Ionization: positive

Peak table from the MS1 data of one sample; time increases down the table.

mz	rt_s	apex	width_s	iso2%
542.573	936	2.5e1	4	-
559.501	936	1.7e1	4	-
113.961	936	8.1e0	4	-
485.487	936	7.2e0	4	-
537.529	937	3.3e1	13	-
165.996	937	3.0e1	10	-
595.597	937	2.9e1	4	-
687.665	937	1.9e1	7	-
102.511	937	1.2e1	6	-
591.576	937	4.6e1	8	-
674.663	937	4.5e1	5	-
630.615	937	4.5e1	9	-
115.970	937	3.2e1	9	-
684.661	937	2.6e1	5	-
494.821	937	1.6e1	4	-
634.630	938	5.6e1	4	-
633.607	938	3.2e1	4	-
496.476	938	3.1e1	5	-
625.648	938	2.7e1	15	-
541.559	938	2.3e1	3	-
585.535	938	1.5e1	8	-
444.454	938	9.1e0	6	-
522.506	938	5.4e1	7	-
662.662	938	5.3e1	13	-
646.632	938	4.7e1	13	-
534.505	938	4.3e1	13	-
575.547	938	3.0e1	5	-
688.679	938	2.8e1	5	-
670.643	938	2.7e1	8	-
497.505	938	1.6e1	4	-
117.966	938	1.4e1	5	-
608.611	939	5.4e1	6	-
586.536	939	3.7e1	3	-
142.991	939	2.9e1	15	-
675.678	939	2.4e1	5	-
514.545	939	2.2e1	4	-
521.502	939	2.2e1	6	-
401.299	939	2.1e1	7	-
286.920	939	1.6e1	5	-
156.997	939	1.5e1	4	-
650.667	939	5.3e1	5	-
617.593	939	2.6e1	4	-
114.017	939	2.1e1	12	-
598.535	939	2.0e1	5	-
570.481	939	1.9e1	8	-
443.345	939	1.4e1	3	-
727.684	939	1.2e1	5	-
565.562	940	4.9e1	4	-
595.604	940	3.4e1	4	-
614.561	940	3.3e1	4	-
716.705	940	2.4e1	5	-
726.690	940	1.8e1	2	-
149.024	940	8.1e0	5	-
563.542	940	3.9e1	6	-
603.568	940	3.6e1	7	-
555.578	940	3.4e1	13	-
718.729	940	1.8e1	3	-
117.963	940	1.7e1	7	-
504.470	940	1.5e1	3	-
543.580	940	1.3e1	4	-
429.409	941	4.2e1	10	-
512.519	941	4.1e1	5	-
702.691	941	3.5e1	3	-
750.691	941	1.2e1	3	-
610.633	941	4.8e1	5	-
537.521	941	3.0e1	6	-
182.194	941	2.9e1	11	-
675.655	941	2.1e1	3	-
927.261	941	2.1e1	10	-
542.565	941	2.0e1	5	-
744.750	941	1.5e1	3	-
685.642	941	1.4e1	6	-
182.968	942	5.2e1	9	-
662.664	942	4.7e1	6	-
644.623	942	4.6e1	10	-
621.623	942	3.6e1	6	-
101.508	942	2.4e1	7	-
470.480	942	1.9e1	9	-
584.597	942	1.7e1	5	-
244.897	942	1.6e1	5	-
634.639	942	5.8e1	17	-
560.535	942	4.6e1	5	-
615.574	942	2.3e1	4	-
558.507	942	2.1e1	5	-
478.458	942	1.4e1	5	-
657.619	943	2.6e1	5	-
751.535	943	1.1e1	7	-
105.958	943	1.0e1	7	-
526.537	943	5.3e1	15	-
677.664	943	2.6e1	4	-
659.614	943	2.2e1	6	-
103.956	943	1.9e1	6	-
720.724	943	1.9e1	5	-
464.423	943	1.2e1	4	-
102.509	943	1.1e1	5	-
674.665	944	4.4e1	6	-
520.491	944	4.2e1	14	-
665.684	944	2.6e1	5	-
618.600	944	5.9e1	14	-
548.528	944	5.5e1	16	-
